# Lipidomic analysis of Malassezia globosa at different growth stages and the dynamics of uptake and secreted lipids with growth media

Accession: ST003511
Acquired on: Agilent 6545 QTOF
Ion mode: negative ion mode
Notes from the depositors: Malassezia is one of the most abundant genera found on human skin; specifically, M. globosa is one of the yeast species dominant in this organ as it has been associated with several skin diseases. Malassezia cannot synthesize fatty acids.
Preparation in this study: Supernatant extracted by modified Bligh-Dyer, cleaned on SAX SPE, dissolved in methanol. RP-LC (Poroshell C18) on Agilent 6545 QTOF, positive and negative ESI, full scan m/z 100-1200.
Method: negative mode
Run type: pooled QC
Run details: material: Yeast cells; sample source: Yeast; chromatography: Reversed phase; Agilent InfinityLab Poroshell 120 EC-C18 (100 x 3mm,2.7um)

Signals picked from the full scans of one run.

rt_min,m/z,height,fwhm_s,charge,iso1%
20.99,515.323,4.5e3,36,1,46
21.02,1597.379,4.8e3,5,1,129
21.14,239.060,1.1e4,4,1,26
21.14,313.079,6.2e3,5,1,33
21.14,1763.413,3.7e3,4,1,64
21.15,165.041,1.1e4,4,1,17
21.15,223.029,7.8e3,4,1,23
21.15,1759.415,3.7e3,4,1,145
21.36,223.029,3.4e3,5,-,-
21.36,457.300,7.3e3,3,1,36
21.37,657.395,7.7e3,3,1,45
21.37,417.324,4.9e3,6,-,-
21.37,204.997,4.2e3,7,-,-
21.37,565.381,3.7e3,4,1,34
21.37,119.036,3.7e3,51,-,-
21.37,429.268,5.3e3,4,1,22
21.37,459.315,3.4e3,5,-,-
21.39,473.313,4.4e3,15,-,-
21.40,219.049,3.5e3,8,-,-
21.61,103.002,3.4e3,7,-,-
21.62,1671.400,4.8e3,4,1,141
21.68,165.041,7.1e3,5,1,15
21.69,239.060,9.7e3,5,1,27
21.69,313.080,6.0e3,4,-,-
21.69,223.029,5.5e3,5,-,-
21.89,515.323,4.3e3,35,-,-
21.94,487.310,4.3e4,36,-,-
22.05,204.001,3.7e3,7,-,-
22.06,417.323,5.1e3,8,1,39
22.06,458.309,4.2e3,4,-,-
22.06,291.051,3.4e3,6,-,-
22.07,457.300,1.8e4,5,-,-
22.07,761.600,5.8e3,5,-,-
22.07,459.315,5.5e3,7,-,-
22.07,456.303,4.4e3,5,-,-
22.08,429.269,9.9e3,5,1,26
22.08,204.997,5.8e3,7,-,-
22.08,219.049,4.8e3,9,-,-
22.08,657.395,1.9e4,5,1,50
22.08,565.380,4.8e3,6,1,45
22.09,762.602,3.5e3,6,-,-
22.10,445.318,3.5e3,9,1,47
22.16,223.029,5.2e3,4,1,23
22.17,165.041,6.5e3,6,-,-
22.18,239.060,8.3e3,5,1,23
22.18,313.080,5.8e3,5,1,29
22.19,1745.418,4.8e3,4,1,144
22.49,488.313,1.4e4,30,-,-
22.60,486.313,2.1e4,32,-,-
22.61,515.323,3.6e3,31,-,-
22.67,313.079,7.2e3,6,1,29
22.68,165.041,9.3e3,6,1,14
22.69,239.060,1.0e4,7,1,25
22.69,657.395,2.0e4,7,-,-
22.69,1819.438,7.1e3,4,1,154
22.69,219.049,6.2e3,11,-,-
22.69,565.381,5.1e3,8,-,-
22.69,204.001,3.4e3,9,-,-
22.70,223.029,6.2e3,7,-,-
22.70,456.303,4.4e3,6,-,-
22.71,457.300,1.5e4,7,-,-
22.71,658.398,9.6e3,7,-,-
22.71,761.600,7.5e3,7,1,64
22.71,218.053,4.6e3,6,-,-
22.71,290.055,3.8e3,8,-,-
22.71,204.997,6.7e3,10,-,-
22.71,291.052,4.5e3,6,-,-
22.72,429.269,9.2e3,7,-,-
22.73,417.323,5.1e3,12,1,35
22.74,459.315,5.5e3,10,-,-
22.74,458.309,3.7e3,7,-,-
22.75,445.319,3.6e3,11,-,-
23.06,165.041,5.7e3,4,-,-
23.07,239.060,6.2e3,4,-,-
23.07,313.079,4.1e3,4,-,-
23.11,489.314,3.9e3,32,-,-
23.13,515.323,3.7e3,28,-,-
23.17,1893.456,3.4e3,4,1,131
23.26,456.303,4.1e3,7,-,-
23.27,565.381,4.8e3,8,-,-
23.28,761.600,9.6e3,7,1,64
23.28,429.269,9.3e3,7,1,26
23.28,458.309,5.3e3,8,-,-
23.28,165.041,4.2e3,6,-,-
23.28,145.049,3.3e3,6,-,-
23.28,457.300,1.6e4,7,-,-
23.28,223.029,5.0e3,7,-,-
23.29,219.049,1.0e4,5,1,9
23.29,291.052,6.3e3,6,1,10
23.29,290.055,5.0e3,5,-,-
23.29,218.053,4.7e3,7,-,-
23.30,204.997,6.5e3,8,1,9
23.30,501.362,4.0e3,8,1,33
23.30,417.323,6.2e3,11,-,-
23.31,204.000,4.1e3,7,-,-
23.31,239.060,5.1e3,8,-,-
23.32,657.395,1.8e4,8,1,51
23.33,459.315,6.1e3,11,-,-
23.35,445.318,3.9e3,10,-,-
23.43,1753.411,3.5e3,4,1,63
